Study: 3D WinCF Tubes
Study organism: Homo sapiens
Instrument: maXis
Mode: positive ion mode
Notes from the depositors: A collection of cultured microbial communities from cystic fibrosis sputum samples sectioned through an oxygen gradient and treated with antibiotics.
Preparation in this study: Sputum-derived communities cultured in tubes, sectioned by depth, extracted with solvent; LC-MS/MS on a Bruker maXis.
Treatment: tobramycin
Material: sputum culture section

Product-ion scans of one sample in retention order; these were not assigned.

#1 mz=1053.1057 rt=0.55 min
x 121.0621; rel_int 7
x 132.0999; rel_int 11
x 242.0224; rel_int 6
x 597.8645; rel_int 7
x 635.5649; rel_int 7
x 810.7465; rel_int 7
x 922.0085; rel_int 100
x 923.0093; rel_int 22
x 924.0047; rel_int 5

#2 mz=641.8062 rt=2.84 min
x 155.0790; rel_int 14
x 171.0750; rel_int 28
x 171.1160; rel_int 33
x 254.8394; rel_int 14
x 268.1280; rel_int 15
x 381.1703; rel_int 21
x 419.1871; rel_int 16
x 471.7224; rel_int 22
x 472.2158; rel_int 67
x 525.7534; rel_int 13
x 556.7525; rel_int 100
x 557.2530; rel_int 85
x 557.7499; rel_int 20
x 573.8576; rel_int 14

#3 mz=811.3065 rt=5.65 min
x 135.0003; rel_int 6
x 184.1052; rel_int 6
x 192.9561; rel_int 8
x 222.9377; rel_int 6
x 251.2562; rel_int 6
x 282.0982; rel_int 7
x 295.2591; rel_int 6
x 305.0046; rel_int 6
x 312.0365; rel_int 7
x 409.1616; rel_int 8
x 425.1357; rel_int 100
x 426.1376; rel_int 34
x 427.1272; rel_int 18
x 568.8437; rel_int 7

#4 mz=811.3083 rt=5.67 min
x 182.1766; rel_int 8
x 200.0000; rel_int 8
x 215.1245; rel_int 8
x 359.0759; rel_int 8
x 394.6690; rel_int 9
x 410.1562; rel_int 13
x 421.2651; rel_int 7
x 424.7156; rel_int 8
x 425.1367; rel_int 100
x 426.1399; rel_int 34
x 426.2286; rel_int 7
x 427.1332; rel_int 40
x 445.1395; rel_int 7
x 622.9549; rel_int 8

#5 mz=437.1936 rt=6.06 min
x 151.8994; rel_int 9
x 173.0009; rel_int 9
x 176.9319; rel_int 11
x 181.0328; rel_int 10
x 186.9211; rel_int 9
x 265.0981; rel_int 9
x 303.1233; rel_int 12
x 313.0102; rel_int 10
x 315.9643; rel_int 10
x 348.8511; rel_int 9
x 360.8633; rel_int 10
x 390.3603; rel_int 9
x 391.1698; rel_int 9
x 437.1920; rel_int 100

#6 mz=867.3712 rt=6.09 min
x 380.7934; rel_int 3
x 437.1939; rel_int 5
x 453.1680; rel_int 100
x 454.1715; rel_int 32
x 455.1725; rel_int 14
x 456.1779; rel_int 3
x 456.9851; rel_int 4

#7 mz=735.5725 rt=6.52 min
x 135.0788; rel_int 10
x 159.9662; rel_int 10
x 164.0084; rel_int 12
x 184.0729; rel_int 70
x 185.0806; rel_int 17
x 204.0970; rel_int 12
x 322.2694; rel_int 12
x 335.2238; rel_int 12
x 437.1903; rel_int 100
x 438.1900; rel_int 30
x 439.2122; rel_int 12
x 441.9619; rel_int 10
x 470.1112; rel_int 10
x 575.5012; rel_int 11

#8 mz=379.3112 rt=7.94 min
x 94.0606; rel_int 6
x 111.0382; rel_int 5
x 140.0635; rel_int 6
x 181.0755; rel_int 5
x 182.0819; rel_int 18
x 184.0697; rel_int 9
x 195.0939; rel_int 19
x 215.1449; rel_int 6
x 237.1305; rel_int 5
x 264.2695; rel_int 15
x 279.7962; rel_int 6
x 321.2120; rel_int 6
x 337.1702; rel_int 6
x 379.3117; rel_int 100

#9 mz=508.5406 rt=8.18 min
x 104.1032; rel_int 12
x 155.0093; rel_int 11
x 177.9909; rel_int 12
x 229.0666; rel_int 14
x 237.1668; rel_int 11
x 284.3020; rel_int 17
x 300.1567; rel_int 14
x 326.3405; rel_int 12
x 363.2836; rel_int 13
x 369.3301; rel_int 42
x 408.2253; rel_int 11
x 451.3441; rel_int 11
x 473.7248; rel_int 14
x 508.5440; rel_int 100

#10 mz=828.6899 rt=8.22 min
x 109.1070; rel_int 6
x 144.0796; rel_int 7
x 184.0720; rel_int 100
x 252.2697; rel_int 10
x 264.2669; rel_int 11
x 265.2718; rel_int 7
x 551.4996; rel_int 7
x 630.6183; rel_int 27
x 631.6216; rel_int 10
x 632.6337; rel_int 11
x 648.6233; rel_int 6
x 689.6475; rel_int 8
x 811.6520; rel_int 6
x 811.6743; rel_int 6

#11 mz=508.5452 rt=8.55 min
x 123.1247; rel_int 13
x 195.0607; rel_int 13
x 229.2446; rel_int 14
x 235.0536; rel_int 11
x 248.1093; rel_int 10
x 256.2617; rel_int 31
x 256.2985; rel_int 9
x 257.2585; rel_int 11
x 271.2015; rel_int 11
x 284.2878; rel_int 21
x 357.1988; rel_int 10
x 452.3444; rel_int 10
x 488.2296; rel_int 9
x 508.5488; rel_int 100

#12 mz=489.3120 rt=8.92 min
x 138.0617; rel_int 6
x 140.1060; rel_int 6
x 184.0731; rel_int 7
x 199.1015; rel_int 10
x 286.2001; rel_int 8
x 301.2053; rel_int 6
x 315.0748; rel_int 8
x 320.1194; rel_int 7
x 370.3582; rel_int 7
x 420.1807; rel_int 7
x 432.2121; rel_int 8
x 486.3604; rel_int 7
x 486.5006; rel_int 8
x 489.3127; rel_int 100

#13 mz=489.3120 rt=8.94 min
x 95.0580; rel_int 9
x 121.0927; rel_int 8
x 123.1158; rel_int 9
x 167.0782; rel_int 7
x 184.0702; rel_int 10
x 210.1791; rel_int 8
x 211.0735; rel_int 8
x 219.0725; rel_int 8
x 296.1481; rel_int 7
x 308.3328; rel_int 7
x 327.2681; rel_int 8
x 438.1961; rel_int 8
x 446.8772; rel_int 11
x 489.3135; rel_int 100

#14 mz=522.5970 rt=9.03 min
x 126.9993; rel_int 5
x 129.1364; rel_int 6
x 184.0730; rel_int 6
x 205.1120; rel_int 7
x 217.0793; rel_int 8
x 224.2427; rel_int 6
x 239.1396; rel_int 6
x 270.3247; rel_int 9
x 290.1344; rel_int 7
x 366.3672; rel_int 5
x 443.2414; rel_int 5
x 460.3016; rel_int 5
x 520.3792; rel_int 5
x 522.5944; rel_int 100

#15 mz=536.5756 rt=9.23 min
x 105.0303; rel_int 18
x 184.0730; rel_int 12
x 221.1960; rel_int 13
x 231.1263; rel_int 13
x 268.3087; rel_int 12
x 274.2609; rel_int 14
x 282.2748; rel_int 27
x 284.2956; rel_int 26
x 285.3059; rel_int 12
x 299.3210; rel_int 12
x 398.3623; rel_int 12
x 401.2913; rel_int 12
x 450.4604; rel_int 13
x 536.5731; rel_int 100

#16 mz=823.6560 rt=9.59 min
x 98.9856; rel_int 8
x 146.9811; rel_int 12
x 184.0724; rel_int 100
x 232.0702; rel_int 10
x 305.9784; rel_int 35
x 341.2999; rel_int 10
x 408.3343; rel_int 9
x 423.3214; rel_int 85
x 424.3243; rel_int 19
x 425.3295; rel_int 12
x 441.3387; rel_int 15
x 639.4916; rel_int 10
x 762.1754; rel_int 10
x 763.4773; rel_int 8

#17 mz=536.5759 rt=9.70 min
x 140.1459; rel_int 6
x 144.1010; rel_int 6
x 153.1220; rel_int 6
x 185.0750; rel_int 7
x 197.1456; rel_int 6
x 237.1611; rel_int 5
x 264.2737; rel_int 5
x 265.2633; rel_int 5
x 282.2762; rel_int 15
x 284.2928; rel_int 8
x 284.3332; rel_int 5
x 519.4048; rel_int 5
x 533.3877; rel_int 5
x 536.5777; rel_int 100

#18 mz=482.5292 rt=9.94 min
x 109.0966; rel_int 10
x 127.1496; rel_int 10
x 184.0731; rel_int 21
x 185.0075; rel_int 11
x 245.1064; rel_int 14
x 255.2267; rel_int 12
x 256.2980; rel_int 13
x 285.2559; rel_int 12
x 294.3279; rel_int 12
x 317.7090; rel_int 12
x 344.4030; rel_int 12
x 403.2772; rel_int 13
x 480.5468; rel_int 100
x 482.5304; rel_int 60

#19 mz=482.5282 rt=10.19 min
x 99.0431; rel_int 14
x 167.8552; rel_int 12
x 199.0678; rel_int 13
x 212.2362; rel_int 15
x 228.2488; rel_int 13
x 254.2819; rel_int 20
x 258.2765; rel_int 19
x 282.3199; rel_int 14
x 315.1488; rel_int 12
x 322.3389; rel_int 12
x 381.3604; rel_int 12
x 464.5141; rel_int 15
x 480.5500; rel_int 46
x 482.5280; rel_int 100

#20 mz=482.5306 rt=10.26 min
x 128.1490; rel_int 12
x 230.2600; rel_int 12
x 235.0597; rel_int 13
x 243.2829; rel_int 13
x 254.2833; rel_int 18
x 258.2797; rel_int 15
x 287.3075; rel_int 13
x 326.3059; rel_int 23
x 336.3916; rel_int 12
x 337.3565; rel_int 12
x 441.3021; rel_int 15
x 480.3662; rel_int 20
x 480.5497; rel_int 100
x 482.5311; rel_int 59

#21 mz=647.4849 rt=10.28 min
x 126.0669; rel_int 12
x 221.1577; rel_int 15
x 252.2627; rel_int 13
x 260.2463; rel_int 15
x 263.1340; rel_int 11
x 264.2672; rel_int 100
x 265.2718; rel_int 12
x 282.2777; rel_int 41
x 284.2929; rel_int 13
x 335.2139; rel_int 17
x 614.6208; rel_int 12
x 623.4212; rel_int 13
x 645.4664; rel_int 29
x 647.4861; rel_int 72

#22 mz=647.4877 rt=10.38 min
x 95.0852; rel_int 11
x 167.1478; rel_int 12
x 252.2717; rel_int 21
x 264.2667; rel_int 66
x 265.2688; rel_int 15
x 274.2480; rel_int 12
x 391.2647; rel_int 14
x 537.3666; rel_int 14
x 549.3676; rel_int 11
x 631.5432; rel_int 11
x 644.5427; rel_int 14
x 644.5921; rel_int 12
x 645.4767; rel_int 11
x 647.4870; rel_int 100

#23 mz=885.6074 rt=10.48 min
x 200.2050; rel_int 33
x 271.1422; rel_int 38
x 305.9763; rel_int 37
x 308.9856; rel_int 34
x 446.7634; rel_int 45
x 605.5488; rel_int 37
x 769.4524; rel_int 35
x 813.5147; rel_int 41
x 822.5423; rel_int 33
x 881.6885; rel_int 60
x 883.4873; rel_int 45
x 883.6247; rel_int 38
x 883.7115; rel_int 40
x 885.6057; rel_int 100

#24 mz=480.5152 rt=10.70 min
x 229.2479; rel_int 10
x 243.2863; rel_int 13
x 254.1420; rel_int 12
x 254.2831; rel_int 20
x 256.2672; rel_int 15
x 257.2794; rel_int 13
x 270.1129; rel_int 12
x 282.3160; rel_int 10
x 284.2949; rel_int 11
x 322.7391; rel_int 12
x 340.3180; rel_int 22
x 382.3708; rel_int 10
x 437.3693; rel_int 10
x 480.5175; rel_int 100

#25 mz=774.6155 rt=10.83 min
x 164.0094; rel_int 16
x 184.0719; rel_int 100
x 185.0742; rel_int 13
x 195.0609; rel_int 8
x 203.1045; rel_int 8
x 254.2908; rel_int 8
x 264.0865; rel_int 8
x 333.2872; rel_int 9
x 486.4308; rel_int 8
x 660.6196; rel_int 8
x 719.4656; rel_int 10
x 771.6064; rel_int 17
x 772.5347; rel_int 9
x 772.6044; rel_int 33

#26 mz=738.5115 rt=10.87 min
x 138.9063; rel_int 26
x 164.0047; rel_int 32
x 177.1068; rel_int 30
x 184.0724; rel_int 37
x 260.1634; rel_int 24
x 313.2698; rel_int 33
x 442.2342; rel_int 29
x 599.5044; rel_int 33
x 600.5084; rel_int 29
x 601.5235; rel_int 49
x 619.5161; rel_int 35
x 695.4621; rel_int 35
x 697.4823; rel_int 29
x 738.5074; rel_int 100

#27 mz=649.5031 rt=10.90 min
x 151.1168; rel_int 18
x 166.0703; rel_int 17
x 240.8555; rel_int 15
x 264.2679; rel_int 100
x 282.2835; rel_int 15
x 285.3033; rel_int 14
x 294.2158; rel_int 17
x 337.2417; rel_int 15
x 425.3393; rel_int 15
x 646.6268; rel_int 17
x 647.4870; rel_int 23
x 647.5496; rel_int 15
x 647.6316; rel_int 21
x 649.5021; rel_int 23

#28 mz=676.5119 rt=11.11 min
x 112.0838; rel_int 39
x 175.1464; rel_int 40
x 183.1222; rel_int 43
x 259.2436; rel_int 39
x 335.2191; rel_int 52
x 455.3466; rel_int 41
x 518.4359; rel_int 44
x 547.3810; rel_int 48
x 591.4905; rel_int 40
x 659.5412; rel_int 54
x 672.9120; rel_int 39
x 673.5034; rel_int 100
x 673.5375; rel_int 53
x 674.6650; rel_int 42

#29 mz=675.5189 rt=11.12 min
x 123.1139; rel_int 11
x 161.1252; rel_int 12
x 176.0687; rel_int 12
x 226.9662; rel_int 11
x 335.2210; rel_int 25
x 335.2512; rel_int 16
x 342.0833; rel_int 11
x 349.1490; rel_int 12
x 353.2692; rel_int 11
x 672.6246; rel_int 19
x 673.5003; rel_int 13
x 673.5577; rel_int 14
x 673.6297; rel_int 20
x 675.5173; rel_int 100

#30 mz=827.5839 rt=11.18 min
x 124.9980; rel_int 12
x 184.0749; rel_int 14
x 201.1630; rel_int 14
x 264.2669; rel_int 28
x 285.2520; rel_int 18
x 487.2994; rel_int 11
x 487.3652; rel_int 12
x 630.6109; rel_int 19
x 647.5241; rel_int 14
x 648.6331; rel_int 24
x 769.4678; rel_int 12
x 824.6232; rel_int 12
x 825.5712; rel_int 17
x 827.5884; rel_int 100

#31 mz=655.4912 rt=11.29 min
x 130.0894; rel_int 16
x 133.0834; rel_int 14
x 145.0789; rel_int 19
x 147.1140; rel_int 13
x 205.1038; rel_int 14
x 283.2251; rel_int 17
x 317.2036; rel_int 14
x 318.2161; rel_int 14
x 337.2780; rel_int 15
x 339.2800; rel_int 15
x 421.3268; rel_int 14
x 464.7998; rel_int 14
x 594.6378; rel_int 14
x 655.4883; rel_int 100

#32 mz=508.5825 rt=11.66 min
x 90.9767; rel_int 7
x 104.9695; rel_int 15
x 140.1439; rel_int 8
x 176.0662; rel_int 16
x 254.2838; rel_int 13
x 256.2677; rel_int 14
x 258.2722; rel_int 9
x 266.2783; rel_int 8
x 282.3131; rel_int 9
x 408.7133; rel_int 8
x 491.5084; rel_int 7
x 492.5547; rel_int 8
x 506.5237; rel_int 10
x 508.5856; rel_int 100

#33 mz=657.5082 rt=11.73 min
x 135.0052; rel_int 16
x 161.0722; rel_int 12
x 164.0757; rel_int 14
x 176.0662; rel_int 12
x 199.2085; rel_int 14
x 204.1373; rel_int 15
x 226.9574; rel_int 12
x 236.1586; rel_int 14
x 288.9344; rel_int 14
x 340.2942; rel_int 14
x 341.3375; rel_int 12
x 608.3424; rel_int 13
x 655.6459; rel_int 23
x 657.5096; rel_int 100

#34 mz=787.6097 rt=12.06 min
x 116.9793; rel_int 7
x 124.0843; rel_int 6
x 164.0066; rel_int 9
x 184.0736; rel_int 100
x 185.0771; rel_int 9
x 234.1745; rel_int 6
x 447.0473; rel_int 7
x 505.3416; rel_int 9
x 648.5023; rel_int 9
x 649.5226; rel_int 10
x 721.5600; rel_int 6
x 745.4783; rel_int 6
x 784.5983; rel_int 12
x 787.6118; rel_int 28

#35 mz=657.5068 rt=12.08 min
x 95.0855; rel_int 7
x 179.0889; rel_int 6
x 217.1506; rel_int 5
x 262.2330; rel_int 6
x 317.2064; rel_int 10
x 319.2227; rel_int 6
x 321.2311; rel_int 5
x 373.2188; rel_int 5
x 375.2516; rel_int 5
x 384.2242; rel_int 6
x 513.9442; rel_int 6
x 519.4749; rel_int 5
x 565.8259; rel_int 6
x 657.5100; rel_int 100

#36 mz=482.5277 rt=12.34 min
x 109.1005; rel_int 10
x 223.0563; rel_int 9
x 228.2337; rel_int 9
x 243.1646; rel_int 9
x 252.2749; rel_int 10
x 254.2850; rel_int 14
x 259.2751; rel_int 9
x 301.1873; rel_int 11
x 411.3519; rel_int 9
x 437.4926; rel_int 15
x 464.5214; rel_int 18
x 465.5301; rel_int 15
x 480.5479; rel_int 100
x 482.5287; rel_int 24

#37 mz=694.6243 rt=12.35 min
x 96.0859; rel_int 16
x 109.0964; rel_int 17
x 130.0935; rel_int 14
x 190.0210; rel_int 18
x 190.9538; rel_int 15
x 226.9503; rel_int 19
x 230.0363; rel_int 16
x 264.2698; rel_int 14
x 312.2892; rel_int 14
x 385.1226; rel_int 18
x 623.3804; rel_int 16
x 665.4648; rel_int 17
x 691.6544; rel_int 22
x 694.6216; rel_int 100

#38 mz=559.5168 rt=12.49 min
x 135.9745; rel_int 14
x 196.1673; rel_int 13
x 211.0535; rel_int 13
x 218.1323; rel_int 13
x 249.1500; rel_int 13
x 259.1222; rel_int 12
x 287.9447; rel_int 14
x 343.2088; rel_int 13
x 348.3661; rel_int 12
x 505.5232; rel_int 13
x 541.4015; rel_int 13
x 556.5723; rel_int 13
x 557.5742; rel_int 18
x 559.5177; rel_int 100

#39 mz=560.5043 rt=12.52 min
x 117.9593; rel_int 13
x 135.0053; rel_int 12
x 147.0153; rel_int 15
x 160.0370; rel_int 14
x 161.1152; rel_int 13
x 162.0501; rel_int 16
x 172.0146; rel_int 11
x 254.9795; rel_int 12
x 271.0450; rel_int 12
x 298.9814; rel_int 13
x 452.2482; rel_int 13
x 558.4634; rel_int 14
x 558.5508; rel_int 16
x 560.5063; rel_int 100

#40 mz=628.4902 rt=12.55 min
x 109.1009; rel_int 12
x 155.1064; rel_int 9
x 158.9639; rel_int 10
x 162.0511; rel_int 9
x 257.0340; rel_int 9
x 268.0001; rel_int 10
x 422.9280; rel_int 10
x 521.5838; rel_int 16
x 560.5004; rel_int 100
x 560.5753; rel_int 11
x 561.5059; rel_int 54
x 562.5090; rel_int 16
x 563.5229; rel_int 13
x 625.6617; rel_int 9

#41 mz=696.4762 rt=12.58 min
x 128.1425; rel_int 5
x 135.1139; rel_int 6
x 148.0270; rel_int 5
x 162.0476; rel_int 5
x 226.9498; rel_int 7
x 292.3029; rel_int 6
x 331.1826; rel_int 5
x 407.8819; rel_int 7
x 439.2260; rel_int 6
x 560.5018; rel_int 100
x 561.5068; rel_int 27
x 562.4977; rel_int 11
x 579.5251; rel_int 5
x 694.6349; rel_int 13

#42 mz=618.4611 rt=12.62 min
x 80.9453; rel_int 17
x 152.0467; rel_int 18
x 180.1461; rel_int 13
x 291.2737; rel_int 13
x 302.3209; rel_int 15
x 307.3185; rel_int 13
x 526.8163; rel_int 13
x 539.1887; rel_int 13
x 549.4378; rel_int 13
x 560.4999; rel_int 100
x 561.5212; rel_int 37
x 562.5005; rel_int 24
x 598.5172; rel_int 13
x 615.5802; rel_int 14

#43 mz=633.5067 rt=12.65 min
x 154.0113; rel_int 12
x 262.9889; rel_int 11
x 291.2630; rel_int 12
x 311.3105; rel_int 13
x 338.2806; rel_int 11
x 379.3210; rel_int 11
x 561.5052; rel_int 20
x 561.5618; rel_int 13
x 562.5053; rel_int 28
x 563.5130; rel_int 20
x 613.6327; rel_int 14
x 630.5563; rel_int 19
x 630.5988; rel_int 11
x 633.4993; rel_int 100

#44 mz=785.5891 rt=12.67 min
x 83.0823; rel_int 9
x 146.9799; rel_int 16
x 164.0094; rel_int 10
x 184.0732; rel_int 100
x 467.2461; rel_int 10
x 560.5039; rel_int 17
x 562.4961; rel_int 10
x 577.5281; rel_int 17
x 623.5020; rel_int 12
x 723.4966; rel_int 20
x 726.5131; rel_int 10
x 782.5754; rel_int 12
x 783.5841; rel_int 12
x 785.5930; rel_int 17

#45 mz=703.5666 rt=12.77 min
x 90.9742; rel_int 11
x 103.0590; rel_int 14
x 152.0703; rel_int 12
x 184.0736; rel_int 100
x 185.0746; rel_int 18
x 195.1708; rel_int 11
x 226.9456; rel_int 17
x 230.9803; rel_int 13
x 267.1724; rel_int 12
x 352.4006; rel_int 12
x 390.2016; rel_int 12
x 561.5640; rel_int 12
x 565.0128; rel_int 17
x 633.4971; rel_int 11

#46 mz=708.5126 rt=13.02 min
x 184.0684; rel_int 16
x 439.2038; rel_int 8
x 495.2658; rel_int 47
x 496.2656; rel_int 13
x 551.3271; rel_int 60
x 552.3326; rel_int 33
x 607.3906; rel_int 100
x 607.4782; rel_int 13
x 608.3915; rel_int 32
x 609.3923; rel_int 8
x 663.4544; rel_int 54
x 664.4563; rel_int 34
x 665.4509; rel_int 8
x 708.5078; rel_int 8

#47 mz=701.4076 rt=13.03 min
x 77.9351; rel_int 9
x 83.9068; rel_int 11
x 125.0024; rel_int 12
x 135.1160; rel_int 9
x 184.0715; rel_int 100
x 186.0843; rel_int 8
x 228.9529; rel_int 11
x 337.2690; rel_int 9
x 343.2274; rel_int 9
x 501.1262; rel_int 10
x 507.0799; rel_int 9
x 561.5389; rel_int 10
x 699.6154; rel_int 11
x 701.4116; rel_int 11

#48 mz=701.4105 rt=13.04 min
x 125.1292; rel_int 12
x 184.0727; rel_int 100
x 227.0202; rel_int 13
x 247.2401; rel_int 10
x 296.0941; rel_int 11
x 317.2172; rel_int 12
x 339.2912; rel_int 12
x 383.1138; rel_int 10
x 553.4854; rel_int 15
x 630.5303; rel_int 10
x 674.3786; rel_int 11
x 698.6696; rel_int 13
x 699.6525; rel_int 12
x 701.4105; rel_int 33

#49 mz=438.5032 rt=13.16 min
x 104.0042; rel_int 5
x 176.0624; rel_int 10
x 185.8930; rel_int 6
x 239.9740; rel_int 7
x 242.2798; rel_int 8
x 282.0891; rel_int 7
x 295.1303; rel_int 9
x 296.1591; rel_int 10
x 337.1818; rel_int 6
x 370.3702; rel_int 9
x 374.2095; rel_int 8
x 436.2671; rel_int 5
x 436.3611; rel_int 8
x 438.5044; rel_int 100

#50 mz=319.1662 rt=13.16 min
x 165.0140; rel_int 16
x 197.0972; rel_int 17
x 212.1042; rel_int 49
x 213.1119; rel_int 52
x 214.1108; rel_int 18
x 216.0940; rel_int 17
x 236.1005; rel_int 32
x 237.1131; rel_int 45
x 238.1044; rel_int 16
x 250.1133; rel_int 15
x 261.1104; rel_int 15
x 263.1209; rel_int 15
x 317.3092; rel_int 18
x 319.1663; rel_int 100
